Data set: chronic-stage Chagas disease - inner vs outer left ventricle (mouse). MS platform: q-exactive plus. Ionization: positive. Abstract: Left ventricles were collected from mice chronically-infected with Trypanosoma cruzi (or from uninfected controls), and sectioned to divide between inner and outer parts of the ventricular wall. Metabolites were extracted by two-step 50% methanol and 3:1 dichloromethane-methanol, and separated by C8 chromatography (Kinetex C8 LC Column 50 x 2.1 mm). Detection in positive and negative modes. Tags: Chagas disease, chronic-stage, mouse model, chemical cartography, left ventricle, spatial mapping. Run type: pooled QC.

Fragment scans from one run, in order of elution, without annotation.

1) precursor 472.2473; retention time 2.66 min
449.2306:9%,
431.2201:6%,
426.2147:74%,
408.2039:20%,
403.1987:100%,
401.1832:5%,
385.1878:10%,
383.1726:6%,
349.1635:4%,
165.0393:4%,
91.0545:4%,
77.0088:5%

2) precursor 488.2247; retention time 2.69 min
442.1922:18%,
437.1871:8%,
424.1819:17%,
419.1764:91%,
406.1706:5%,
401.1660:100%,
383.1550:20%,
365.1427:13%,
278.0124:7%,
277.0046:26%,
260.0019:6%,
258.9941:20%

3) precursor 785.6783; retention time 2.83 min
459.4876:11%,
230.2473:100%,
62.0606:5%,
58.0658:41%

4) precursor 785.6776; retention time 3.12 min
459.4875:11%,
230.2472:100%,
62.0606:4%,
58.0658:36%

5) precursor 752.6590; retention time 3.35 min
230.2472:100%,
200.2370:21%,
62.0606:4%,
58.0658:39%,
57.0705:4%

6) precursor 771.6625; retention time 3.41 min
459.4874:10%,
230.2472:100%,
62.0606:4%,
58.0658:32%

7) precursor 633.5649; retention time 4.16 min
283.1743:43%,
239.1484:8%,
195.1224:8%,
177.1118:18%,
151.0965:3%,
133.0858:52%,
130.0862:4%,
89.0600:100%,
71.0860:4%,
57.0705:5%

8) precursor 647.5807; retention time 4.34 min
283.1743:57%,
239.1483:6%,
195.1224:6%,
177.1119:21%,
133.0858:55%,
130.0862:4%,
89.0600:100%

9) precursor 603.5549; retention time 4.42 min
239.1483:86%,
195.1224:9%,
177.1120:11%,
151.0962:7%,
133.0858:63%,
130.0861:4%,
89.0600:100%,
71.0858:3%,
57.0706:5%

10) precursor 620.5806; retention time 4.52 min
620.5801:4%,
239.1483:100%,
195.1226:4%,
177.1118:7%,
151.0964:4%,
133.0858:43%,
89.0601:90%,
57.0706:5%

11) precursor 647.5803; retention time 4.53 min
283.1744:44%,
239.1483:7%,
195.1225:4%,
177.1118:16%,
133.0858:49%,
130.0862:4%,
89.0600:100%,
57.0706:4%

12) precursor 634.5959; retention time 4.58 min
634.5948:5%,
239.1482:100%,
195.1225:4%,
177.1118:8%,
151.0962:4%,
133.0858:44%,
89.0600:82%,
57.0705:4%
